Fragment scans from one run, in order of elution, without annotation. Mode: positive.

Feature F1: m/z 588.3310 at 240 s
126.0276:12 / 199.1803:100 / 200.1825:12 / 201.1250:15
213.1667:15 / 215.1409:12 / 227.1750:98 / 256.1257:12
326.2452:19 / 387.2010:18 / 462.2600:14 / 550.2291:11
585.3245:15 / 586.3187:17

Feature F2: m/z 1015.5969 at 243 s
126.0250:17 / 337.2536:14 / 355.2625:10 / 462.2648:46
463.2701:15 / 464.2765:14 / 465.2797:3 / 480.2776:100
481.2810:31 / 482.2766:13 / 498.2861:28 / 499.2902:8
516.2999:9 / 517.2959:3

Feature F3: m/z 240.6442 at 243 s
108.0098:12 / 119.0899:18 / 126.0249:100 / 127.0256:11
133.1060:10 / 144.0958:11 / 145.1014:10 / 159.1207:19
161.1324:12 / 169.0831:10 / 173.1346:13 / 175.1106:15
185.1237:10 / 185.1411:12

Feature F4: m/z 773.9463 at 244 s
126.0237:17 / 337.2531:13 / 355.2644:10 / 462.2676:39
463.2664:11 / 464.2795:25 / 478.2644:8 / 480.2755:100
481.2809:27 / 482.2838:11 / 498.2809:25 / 499.2928:11
516.2960:12 / 538.2822:14

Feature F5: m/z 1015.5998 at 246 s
319.2423:3 / 337.2527:15 / 338.2567:4 / 462.2659:100
463.2695:29 / 464.2752:16 / 465.2797:4 / 480.2764:40
481.2802:12 / 482.2840:5 / 498.2868:20 / 499.2912:6
500.2950:2 / 516.2968:7

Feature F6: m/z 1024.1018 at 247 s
462.2661:95 / 463.2710:27 / 464.2727:12 / 480.2780:84
481.2816:24 / 482.2757:10 / 498.2864:100 / 499.2889:29
500.2878:9 / 516.2981:62 / 517.3017:19 / 518.3019:6
1015.5963:9 / 1016.6033:8

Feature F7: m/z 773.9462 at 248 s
319.2415:3 / 337.2524:16 / 338.2560:4 / 462.2658:100
463.2684:30 / 464.2673:9 / 480.2764:41 / 481.2798:13
482.2773:4 / 498.2868:27 / 499.2897:8 / 500.2882:3
516.2979:10 / 517.3004:3

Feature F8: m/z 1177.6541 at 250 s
337.2505:6 / 462.2687:35 / 463.2672:11 / 464.2815:100
465.2849:23 / 466.2809:8 / 480.2740:33 / 481.2753:11
482.2913:36 / 483.2921:15 / 498.2885:28 / 499.2989:7
500.2965:11 / 516.3024:12

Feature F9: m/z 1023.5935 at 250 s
462.2672:30 / 463.2714:10 / 464.2809:100 / 465.2857:35
466.2807:13 / 480.2762:46 / 481.2777:17 / 482.2923:52
483.2935:18 / 498.2873:36 / 499.2907:13 / 500.3018:23
516.2985:24 / 522.2817:17

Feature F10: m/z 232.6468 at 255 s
105.0731:11 / 107.0879:12 / 108.0143:15 / 119.0885:12
126.0247:100 / 128.0208:8 / 133.1034:10 / 135.1196:9
145.1045:14 / 147.1196:12 / 159.1189:18 / 161.1351:17
187.1510:8 / 201.1642:7

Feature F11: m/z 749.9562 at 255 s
126.0247:1 / 175.1505:1 / 201.1658:2 / 208.0637:2
215.1785:1 / 339.2685:3 / 464.2816:100 / 465.2856:30
466.2845:9 / 467.2859:2 / 482.2918:11 / 483.2957:4
500.3069:2

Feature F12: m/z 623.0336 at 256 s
289.9431:7 / 331.9555:13 / 351.9604:9 / 393.9687:24
413.9760:15 / 415.9703:14 / 455.9875:19 / 457.9843:6
475.9957:24 / 477.9900:40 / 540.0059:100 / 541.0078:11
558.0162:36 / 623.0312:93

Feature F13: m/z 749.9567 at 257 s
126.0264:1 / 201.1653:2 / 208.0638:2 / 215.1800:1
321.2598:1 / 339.2691:3 / 464.2814:100 / 465.2855:29
466.2842:9 / 467.2854:1 / 482.2918:12 / 483.2962:4
484.2943:1 / 500.3031:2

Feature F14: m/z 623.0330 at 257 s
289.9456:8 / 331.9543:13 / 351.9594:10 / 393.9695:25
413.9782:16 / 415.9710:15 / 455.9889:20 / 457.9824:7
475.9945:27 / 477.9888:39 / 540.0048:100 / 541.0074:13
558.0170:35 / 623.0322:92

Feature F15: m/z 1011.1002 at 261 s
462.2677:12 / 464.2822:100 / 465.2846:31 / 466.2850:8
480.2761:10 / 482.2915:39 / 483.2956:13 / 498.2858:10
500.3020:16 / 504.2784:7 / 522.2854:65 / 523.2881:20
524.2857:6 / 999.6087:7

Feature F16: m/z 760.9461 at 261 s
339.2667:4 / 462.2660:7 / 464.2818:100 / 465.2873:32
466.2856:12 / 482.2911:12 / 483.3018:5 / 486.2655:23
487.2732:6 / 504.2746:23 / 505.2590:5 / 522.2848:54
523.2891:18 / 524.2821:7

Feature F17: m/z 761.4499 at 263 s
464.2823:100 / 465.2881:40 / 466.2823:12 / 482.2934:14
483.2924:6 / 486.2658:26 / 487.2690:8 / 500.3085:5
504.2755:30 / 505.2776:10 / 506.2734:5 / 522.2858:60
523.2889:15 / 524.2864:6

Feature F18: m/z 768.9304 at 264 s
175.1511:2 / 201.1663:3 / 208.0623:4 / 215.1838:3
302.1369:2 / 339.2462:4 / 339.2690:5 / 464.1693:3
464.2819:100 / 465.2856:30 / 466.2849:9 / 482.2917:5
502.2337:7 / 522.2867:5

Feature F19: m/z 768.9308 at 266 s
175.1528:3 / 201.1636:3 / 208.0640:4 / 215.1821:3
288.1268:3 / 339.2694:6 / 464.1526:3 / 464.2828:100
465.2869:28 / 466.2831:11 / 482.2929:4 / 502.2296:7
504.2798:3 / 522.2899:5

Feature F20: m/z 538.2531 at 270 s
148.0060:2 / 184.0700:5 / 214.1558:2 / 251.1702:5
277.2062:2 / 279.1715:4 / 307.2011:3 / 336.1932:4
342.2578:3 / 502.2355:8 / 503.2306:6 / 520.2347:20
521.2377:5 / 538.2495:100

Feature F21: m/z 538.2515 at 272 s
138.0924:2 / 342.3098:3 / 345.2200:2 / 361.2066:3
502.1776:2 / 502.2425:7 / 503.2329:5 / 518.2197:2
520.2355:21 / 521.1599:3 / 521.2410:9 / 522.2369:5
523.2389:2 / 538.2500:100

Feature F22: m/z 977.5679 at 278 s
126.0273:4 / 208.0638:3 / 302.1439:3 / 339.2606:3
353.2464:10 / 460.2411:5 / 461.2588:3 / 464.2808:100
465.2838:27 / 466.2800:6 / 478.2623:88 / 479.2668:27
480.2642:8 / 482.2942:9

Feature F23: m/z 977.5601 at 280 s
201.1599:4 / 208.0706:3 / 335.2435:5 / 339.2798:4
353.2416:11 / 354.2473:3 / 460.2501:6 / 464.2809:100
465.2870:32 / 466.2780:12 / 478.2623:94 / 479.2679:31
480.2664:7 / 482.2949:12

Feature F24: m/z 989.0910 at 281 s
464.1908:7 / 464.2815:100 / 465.2866:33 / 466.2878:8
467.2816:3 / 478.2589:47 / 479.2632:19 / 480.2622:6
482.2914:34 / 483.2943:11 / 484.2895:3 / 500.3007:12
501.3062:4 / 502.3002:3

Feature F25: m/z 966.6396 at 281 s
126.0261:3 / 339.2644:11 / 340.2687:5 / 413.3011:6
415.3165:3 / 464.1598:3 / 464.2811:100 / 465.2823:32
466.2875:7 / 467.2831:3 / 478.2628:5 / 482.2859:19
483.2945:7 / 500.3055:5

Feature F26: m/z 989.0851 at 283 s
464.2813:100 / 465.2800:28 / 466.2863:7 / 467.2871:3
478.1583:4 / 478.2620:51 / 479.2672:11 / 480.2751:8
482.2939:36 / 483.2998:14 / 500.2530:7 / 500.3026:17
501.3017:8 / 522.2926:3

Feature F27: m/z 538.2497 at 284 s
184.0801:3 / 199.1834:2 / 227.1746:3 / 286.1430:4
353.2532:2 / 399.2159:4 / 464.2824:2 / 502.2400:8
503.2311:4 / 520.1653:3 / 520.2396:25 / 521.2476:6
522.2147:2 / 538.2509:100

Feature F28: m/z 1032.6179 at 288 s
399.3270:5 / 417.3389:3 / 464.2804:100 / 465.2846:23
466.2799:9 / 467.2877:3 / 482.2935:18 / 483.2969:5
500.3023:5 / 504.2731:3 / 522.2844:7 / 523.2714:3
544.2760:3 / 965.4992:3

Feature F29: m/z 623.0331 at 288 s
289.9445:9 / 331.9527:15 / 351.9581:11 / 393.9699:28
413.9773:20 / 415.9713:15 / 455.9857:24 / 457.9833:7
475.9941:29 / 477.9912:43 / 540.0054:99 / 541.0094:13
558.0174:40 / 623.0314:100

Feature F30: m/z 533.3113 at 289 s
147.1189:10 / 173.1371:9 / 184.0755:42 / 213.1670:11
241.1916:9 / 253.1953:16 / 255.2107:12 / 363.3039:16
381.3092:37 / 382.3151:16 / 399.3254:100 / 400.3293:30
417.3321:21 / 479.2729:12

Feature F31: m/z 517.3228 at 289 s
126.0253:79 / 175.1485:29 / 199.1486:32 / 201.1674:84
208.0634:43 / 215.1796:37 / 337.2545:46 / 339.2707:45
381.3136:29 / 399.3257:40 / 462.2662:54 / 464.2844:100
465.2835:57 / 502.2322:46

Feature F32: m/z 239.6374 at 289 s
95.0912:11 / 105.0778:8 / 108.0154:9 / 109.1047:12
117.0704:10 / 119.0926:11 / 126.0248:100 / 128.0215:11
133.1059:44 / 135.1225:11 / 147.0879:9 / 163.1157:13
175.1173:14 / 199.1527:15

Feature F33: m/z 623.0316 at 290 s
287.9489:7 / 289.9445:8 / 331.9534:11 / 351.9604:11
393.9702:29 / 413.9766:18 / 415.9727:13 / 455.9872:21
475.9945:24 / 477.9877:42 / 540.0068:100 / 541.0092:12
558.0161:32 / 623.0328:90

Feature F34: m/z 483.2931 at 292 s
126.0253:76 / 133.1038:36 / 149.1348:48 / 173.1385:32
175.1524:44 / 177.1283:33 / 185.1324:38 / 189.1315:33
201.1629:100 / 208.0646:71 / 215.1787:76 / 217.1583:31
339.2678:60 / 464.2813:73

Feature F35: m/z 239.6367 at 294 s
105.0751:16 / 108.0146:26 / 126.0246:100 / 128.0251:9
133.1051:32 / 135.1197:8 / 143.0852:15 / 145.1036:8
147.1135:10 / 169.1019:9 / 173.0983:19 / 175.1089:8
189.1651:13 / 199.1514:11

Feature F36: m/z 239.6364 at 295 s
105.0744:22 / 108.0108:18 / 119.0878:13 / 126.0242:100
128.0217:12 / 133.1029:47 / 134.1050:11 / 157.1025:14
159.1189:11 / 173.1003:15 / 175.1104:15 / 177.1266:16
189.1339:12 / 211.1545:12

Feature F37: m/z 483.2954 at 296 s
126.0253:59 / 145.1024:21 / 147.1185:34 / 161.1385:36
175.1557:26 / 187.1457:22 / 199.1496:26 / 201.1651:100
208.0661:55 / 215.1832:57 / 321.2528:26 / 339.2713:27
340.2715:22 / 464.2824:37

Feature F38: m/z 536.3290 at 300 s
104.1109:15 / 125.0044:4 / 147.1210:2 / 148.0096:2
184.0753:100 / 185.0784:7 / 185.1381:2 / 215.1802:2
257.2156:2 / 258.1070:2 / 518.3184:7 / 519.3342:3
520.2382:3 / 534.3215:2

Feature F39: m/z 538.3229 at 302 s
104.1062:9 / 126.0251:14 / 147.1182:8 / 171.1226:5
184.0748:100 / 185.0767:13 / 189.1597:5 / 215.1800:6
236.0521:5 / 321.2645:8 / 502.2252:6 / 502.2935:8
520.2078:6 / 520.2448:7

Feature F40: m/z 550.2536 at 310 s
121.1044:6 / 184.0744:25 / 203.1829:7 / 413.3418:12
500.2240:10 / 501.2275:6 / 518.2282:33 / 519.2258:14
520.2273:11 / 536.1243:7 / 536.2369:100 / 537.2406:27
538.2480:21 / 550.2523:35

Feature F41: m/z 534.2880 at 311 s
104.1106:18 / 105.0705:6 / 147.1186:7 / 148.0067:100
150.0014:6 / 159.1179:6 / 184.0751:92 / 359.2322:8
383.3301:8 / 437.3051:7 / 484.2462:57 / 485.2546:17
502.2577:7 / 520.2463:6

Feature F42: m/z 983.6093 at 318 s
126.0255:3 / 208.0672:3 / 215.1819:3 / 339.2675:3
341.2876:4 / 464.2817:100 / 465.2884:28 / 466.2960:43
467.3004:13 / 468.2983:3 / 482.2862:10 / 483.2928:2
488.2741:4 / 506.2881:8

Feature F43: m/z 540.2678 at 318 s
159.1169:30 / 161.1354:24 / 173.1372:28 / 175.1469:25
184.0748:50 / 201.1650:73 / 215.1781:35 / 255.2130:29
351.3052:27 / 379.2983:70 / 380.2970:31 / 504.3156:100
506.3271:63 / 538.2442:24

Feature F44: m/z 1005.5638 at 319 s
466.2968:100 / 467.2986:43 / 468.3082:21 / 481.2990:31
482.2964:21 / 488.2776:21 / 504.2343:21 / 504.2771:35
506.2906:39 / 522.2849:53 / 523.2869:20 / 969.4796:23
969.5366:61 / 970.5405:33

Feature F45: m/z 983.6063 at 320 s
126.0263:2 / 215.1829:3 / 339.2621:5 / 464.1915:6
464.2793:100 / 465.2865:26 / 466.2956:25 / 467.2986:9
468.2918:2 / 482.2939:9 / 483.2918:3 / 488.2708:2
500.2878:2 / 504.2713:2

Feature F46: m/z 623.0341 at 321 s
289.9442:12 / 331.9506:14 / 351.9597:12 / 353.9568:8
393.9697:28 / 413.9769:20 / 415.9726:15 / 455.9888:24
475.9926:29 / 477.9879:45 / 540.0056:100 / 541.0063:13
558.0153:36 / 623.0330:89

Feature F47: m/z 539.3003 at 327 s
147.1185:10 / 184.0750:85 / 201.1655:13 / 215.1786:13
255.2111:8 / 423.3248:7 / 441.2560:9 / 441.3339:100
442.3369:32 / 459.3428:19 / 504.3152:11 / 505.3121:8
506.3214:15 / 520.2321:9

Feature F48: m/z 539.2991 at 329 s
104.1105:9 / 147.1203:8 / 175.1486:10 / 184.0759:97
201.1642:9 / 215.1848:13 / 423.3140:9 / 441.3325:100
442.3359:25 / 443.3307:7 / 459.3470:15 / 481.2199:8
481.2408:9 / 506.3332:10

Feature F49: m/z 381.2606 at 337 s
95.0900:8 / 97.1038:7 / 109.1039:7 / 119.0928:10
121.1067:8 / 129.0743:11 / 131.0892:7 / 173.1404:7
175.1517:8 / 201.1638:13 / 254.2056:7 / 319.2779:8
337.2860:18 / 381.2555:100

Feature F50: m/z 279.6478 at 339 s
104.1090:7 / 125.0040:11 / 131.0050:9 / 149.0142:8
167.0206:7 / 181.0234:10 / 184.0751:100 / 185.0807:8
190.9629:7 / 216.9781:20 / 228.9831:6 / 233.1335:9
240.1018:63 / 241.1033:10

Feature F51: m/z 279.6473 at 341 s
104.1136:19 / 105.1148:8 / 125.0007:19 / 155.0834:9
169.0569:8 / 181.0271:16 / 184.0749:100 / 185.0787:9
190.9635:15 / 216.9809:19 / 218.1102:11 / 228.9773:16
233.1305:8 / 240.0997:44

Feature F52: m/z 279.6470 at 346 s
104.1090:28 / 112.9955:12 / 125.0040:20 / 149.0165:10
181.0302:8 / 184.0745:100 / 185.0739:8 / 190.9633:12
216.9797:30 / 228.9807:19 / 240.1050:13 / 244.0280:8
246.9855:8 / 254.9978:9

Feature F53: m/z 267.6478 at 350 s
95.0919:7 / 104.1113:13 / 125.0041:19 / 172.9454:18
181.0304:10 / 184.0741:100 / 190.9654:77 / 210.9706:8
216.9747:13 / 228.9815:30 / 230.9989:7 / 240.0992:26
241.1030:9 / 246.9922:15

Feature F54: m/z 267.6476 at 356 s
104.1105:26 / 105.1120:8 / 131.0059:7 / 167.0273:10
184.0745:100 / 185.0870:6 / 190.9623:17 / 198.9708:8
216.9814:28 / 224.1084:5 / 228.9783:22 / 246.9602:5
254.9913:6 / 258.0445:7

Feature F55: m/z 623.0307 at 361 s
289.9452:8 / 331.9550:16 / 351.9615:8 / 393.9711:24
413.9734:20 / 415.9743:26 / 455.9802:20 / 457.9882:8
475.9915:26 / 477.9888:46 / 540.0056:99 / 541.0124:15
558.0171:38 / 623.0336:100

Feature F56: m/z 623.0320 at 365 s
331.9517:18 / 351.9568:12 / 353.9570:8 / 393.9730:24
413.9748:19 / 415.9733:11 / 455.9894:29 / 475.9915:33
477.9895:39 / 540.0037:100 / 541.0063:14 / 558.0179:33
559.0197:8 / 623.0305:91

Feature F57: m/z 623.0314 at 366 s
289.9422:12 / 331.9535:9 / 351.9551:9 / 393.9682:32
413.9807:17 / 415.9652:12 / 455.9825:21 / 457.9851:8
475.9943:21 / 477.9889:43 / 540.0063:100 / 541.0095:15
558.0147:32 / 623.0303:100

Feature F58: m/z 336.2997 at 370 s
107.0917:4 / 126.0700:12 / 139.0775:15 / 140.0805:4
148.0814:3 / 184.0770:3 / 198.9651:3 / 231.1827:3
247.1249:3 / 266.2846:8 / 267.2880:4 / 308.3127:6
334.2942:3 / 336.2974:100

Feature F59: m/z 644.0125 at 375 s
184.0755:5 / 317.2064:22 / 318.2050:5 / 341.3038:13
342.3156:4 / 343.2129:3 / 347.2133:4 / 349.1275:3
349.2343:100 / 350.2373:25 / 351.2507:12 / 353.2641:5
369.1908:4 / 641.2590:3

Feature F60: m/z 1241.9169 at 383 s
104.1091:31 / 184.0737:9 / 429.3015:29 / 430.2693:6
447.3101:7 / 487.2511:13 / 506.3700:8 / 524.3721:44
525.3550:10 / 526.3743:12 / 546.1871:7 / 546.3505:100
547.3180:11 / 547.3620:23

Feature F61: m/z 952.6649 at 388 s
104.1096:23 / 146.9833:2 / 184.0744:4 / 341.2980:2
487.2755:39 / 488.2834:8 / 489.2566:2 / 524.3172:3
524.3668:3 / 546.3502:100 / 547.3552:25 / 548.3002:4
548.3614:8 / 549.3060:2

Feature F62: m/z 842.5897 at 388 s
104.1110:43 / 146.9831:4 / 184.0723:5 / 341.3092:6
461.2732:3 / 487.1960:6 / 487.2784:87 / 488.2835:18
489.2799:3 / 524.3607:4 / 546.3527:100 / 547.3588:23
548.2990:4 / 548.3397:4

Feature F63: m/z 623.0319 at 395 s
283.0209:10 / 289.9470:10 / 331.9566:11 / 351.9582:11
393.9701:26 / 413.9727:14 / 415.9720:15 / 455.9886:16
475.9961:21 / 477.9869:41 / 540.0058:100 / 541.0108:10
558.0167:34 / 623.0339:81

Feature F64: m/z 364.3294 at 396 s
113.0583:2 / 121.0611:2 / 126.0686:8 / 139.0789:13
140.0870:3 / 190.9642:2 / 255.2131:2 / 280.2957:2
294.3167:4 / 336.3362:5 / 337.3318:4 / 362.2998:2
362.3636:2 / 364.3312:100

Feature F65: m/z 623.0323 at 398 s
265.0099:19 / 283.0199:49 / 341.3023:37 / 393.9697:28
413.9770:20 / 443.2531:22 / 455.9908:24 / 461.2619:12
475.9969:29 / 477.9907:41 / 540.0068:100 / 541.0084:19
558.0151:36 / 623.0301:90

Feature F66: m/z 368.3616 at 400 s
105.0729:8 / 133.1056:5 / 135.1200:8 / 175.1526:9
264.2770:7 / 266.2839:10 / 280.3097:6 / 307.2673:6
307.3131:16 / 336.2633:7 / 336.3366:100 / 337.3383:22
338.3434:7 / 368.3607:14

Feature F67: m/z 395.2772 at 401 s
175.0821:5 / 184.0735:30 / 185.0773:6 / 190.9700:7
264.2734:14 / 293.2937:10 / 320.3341:22 / 362.2632:9
362.2984:18 / 362.3477:100 / 363.1702:7 / 363.3146:5
363.3554:26 / 395.2738:83

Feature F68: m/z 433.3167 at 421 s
110.0388:3 / 136.0205:4 / 140.0480:9 / 152.9945:3
153.0441:100 / 154.0256:23 / 155.0351:3 / 184.0781:3
216.9780:4 / 341.1754:3 / 368.2440:3 / 416.3027:3
431.3025:3 / 433.3160:28

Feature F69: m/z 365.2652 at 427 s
105.0692:5 / 111.0085:5 / 145.0769:4 / 177.1124:4
193.0243:4 / 205.0375:4 / 210.1227:5 / 220.1468:4
233.1938:4 / 267.1156:4 / 296.0728:4 / 331.2771:6
363.2469:6 / 365.2653:100

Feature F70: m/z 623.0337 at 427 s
289.9461:10 / 331.9511:11 / 351.9570:9 / 393.9739:26
413.9790:12 / 415.9706:16 / 455.9870:20 / 475.9986:25
477.9890:37 / 539.9129:8 / 540.0054:89 / 541.0047:9
558.0150:32 / 623.0337:100

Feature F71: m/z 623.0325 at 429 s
289.9490:8 / 331.9505:14 / 351.9568:11 / 393.9711:29
413.9772:18 / 415.9715:15 / 455.9846:24 / 475.9938:29
477.9901:36 / 478.9767:6 / 540.0066:100 / 541.0089:12
558.0140:32 / 623.0363:78

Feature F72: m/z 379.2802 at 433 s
95.0900:7 / 118.0681:5 / 120.0827:5 / 125.0480:5
142.9425:6 / 173.9543:6 / 179.0746:6 / 238.1680:5
350.2966:5 / 352.1689:5 / 377.2298:5 / 377.2703:13
379.2788:100

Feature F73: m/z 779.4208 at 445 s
146.9881:8 / 164.0084:5 / 181.0059:8 / 184.0757:54
199.0246:100 / 200.0309:6 / 201.0236:4 / 274.0847:5
544.2568:3 / 597.4929:4 / 603.3868:21 / 604.3916:10
721.4880:4 / 779.4233:7

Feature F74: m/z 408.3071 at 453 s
136.0755:14 / 150.0928:20 / 164.1062:18 / 178.1242:24
184.0726:44 / 192.1404:24 / 194.1229:8 / 206.1569:18
248.1560:19 / 250.1767:100 / 251.1834:18 / 264.2703:16
266.1722:41 / 339.2119:22

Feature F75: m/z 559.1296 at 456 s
224.0643:2 / 225.0489:4 / 226.0401:2 / 227.0411:2
285.0118:1 / 287.0028:2 / 299.0522:1 / 301.0618:2
305.0239:1 / 356.0692:1 / 357.0576:2 / 358.0722:1
374.0800:1 / 559.1300:100

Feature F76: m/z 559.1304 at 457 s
223.0591:3 / 224.0651:4 / 225.0508:7 / 226.0409:2
264.2796:3 / 268.0016:2 / 285.0187:2 / 287.0012:2
299.0609:3 / 301.0624:8 / 302.0710:2 / 355.0327:2
359.0622:2 / 559.1310:100

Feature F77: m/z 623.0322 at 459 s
291.9430:10 / 331.9512:11 / 351.9622:16 / 393.9727:27
413.9770:26 / 415.9681:17 / 455.9843:31 / 457.9843:9
475.9911:24 / 477.9883:38 / 540.0046:100 / 541.0052:14
558.0142:36 / 623.0323:100

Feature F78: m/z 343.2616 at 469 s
105.0742:93 / 117.0731:97 / 119.0882:52 / 121.1003:39
131.0901:56 / 133.1040:100 / 145.1039:65 / 147.1166:90
159.1201:84 / 171.1170:41 / 173.1354:54 / 175.1488:40
187.1537:61 / 343.2651:49

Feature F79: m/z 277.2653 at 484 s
95.0489:5 / 95.0660:16 / 121.0781:4 / 149.0234:6
155.0905:5 / 179.0799:5 / 191.0884:12 / 204.0947:5
205.0965:8 / 207.1256:5 / 218.1113:6 / 233.1338:10
260.2385:4 / 277.2644:100

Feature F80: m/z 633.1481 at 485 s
184.0696:1 / 223.0643:4 / 225.0505:2 / 285.0112:1
287.0012:2 / 299.0654:2 / 301.0636:3 / 355.0695:2
356.0599:2 / 357.0716:3 / 358.0685:2 / 359.0272:2
361.0265:3 / 633.1519:100

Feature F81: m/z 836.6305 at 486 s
146.9849:20 / 184.0750:100 / 185.0750:3 / 207.9930:3
631.5590:3 / 652.6081:11 / 653.6033:13 / 654.5572:3
654.6237:4 / 776.5836:10 / 777.4182:3 / 777.5710:4
777.6038:7 / 778.5842:4

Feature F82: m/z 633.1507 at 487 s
184.0820:2 / 223.0561:2 / 225.0378:3 / 227.0192:2
264.2734:2 / 299.0620:3 / 300.0645:2 / 301.0540:2
355.0659:2 / 356.0612:3 / 357.0570:5 / 361.0213:3
375.0771:2 / 633.1526:100

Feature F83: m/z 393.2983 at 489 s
111.1012:4 / 125.0053:8 / 131.0775:3 / 148.9975:8
149.0268:100 / 150.0316:8 / 151.0273:3 / 184.0753:39
185.0745:3 / 264.2359:8 / 264.2688:26 / 265.2739:10
281.1638:5 / 393.2957:26

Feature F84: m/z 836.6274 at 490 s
146.9831:12 / 184.0747:100 / 186.0801:5 / 207.9917:4
447.3508:5 / 652.6132:14 / 653.5594:8 / 653.5995:11
654.6271:4 / 747.4740:3 / 776.6064:13 / 777.5545:7
782.6066:5 / 834.6067:4

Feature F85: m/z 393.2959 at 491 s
125.0080:5 / 149.0268:100 / 150.0295:15 / 167.0466:5
184.0741:81 / 185.0764:8 / 264.2672:57 / 265.1940:5
265.2672:16 / 391.3210:8 / 393.2941:9

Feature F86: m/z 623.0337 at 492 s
287.9472:8 / 289.9442:9 / 331.9534:16 / 351.9615:9
393.9716:30 / 413.9752:23 / 415.9760:16 / 455.9893:24
475.9954:22 / 477.9916:52 / 540.0048:100 / 541.0179:11
558.0150:32 / 623.0361:81

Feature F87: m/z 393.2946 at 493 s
95.0864:5 / 121.0332:6 / 124.1284:4 / 125.0039:6
134.9885:5 / 138.1404:5 / 145.1060:6 / 149.0247:37
152.0796:4 / 184.0758:100 / 185.1306:4 / 264.2690:44
265.2781:5 / 292.2785:4

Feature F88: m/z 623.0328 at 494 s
245.9337:9 / 289.9437:8 / 331.9576:15 / 393.9706:24
413.9742:12 / 415.9761:16 / 455.9869:23 / 457.9736:7
475.9906:28 / 477.9890:50 / 540.0086:100 / 541.0106:10
558.0204:39 / 623.0311:82

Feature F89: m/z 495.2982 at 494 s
104.0937:7 / 104.1136:10 / 125.0041:6 / 184.0756:54
184.8875:4 / 185.0823:4 / 258.1118:4 / 268.3007:15
269.2995:7 / 336.3517:9 / 382.3535:10 / 396.3271:3
492.3387:4 / 495.2991:100

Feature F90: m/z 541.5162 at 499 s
103.0841:6 / 107.0895:12 / 117.0971:15 / 159.1416:7
184.0366:7 / 184.0741:31 / 264.2721:13 / 271.2611:100
272.2607:9 / 311.2899:12 / 312.2859:9 / 538.5314:60
539.3599:6 / 539.5289:35

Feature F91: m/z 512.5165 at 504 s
198.1957:5 / 256.2599:9 / 339.3041:5 / 405.4303:5
509.3306:9 / 510.3979:5 / 512.5173:100

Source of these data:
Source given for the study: animalia
MS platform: maXis
Preparation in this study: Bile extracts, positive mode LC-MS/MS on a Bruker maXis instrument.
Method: positive mode LC-MS/MS, maXis
Material: bile
Project: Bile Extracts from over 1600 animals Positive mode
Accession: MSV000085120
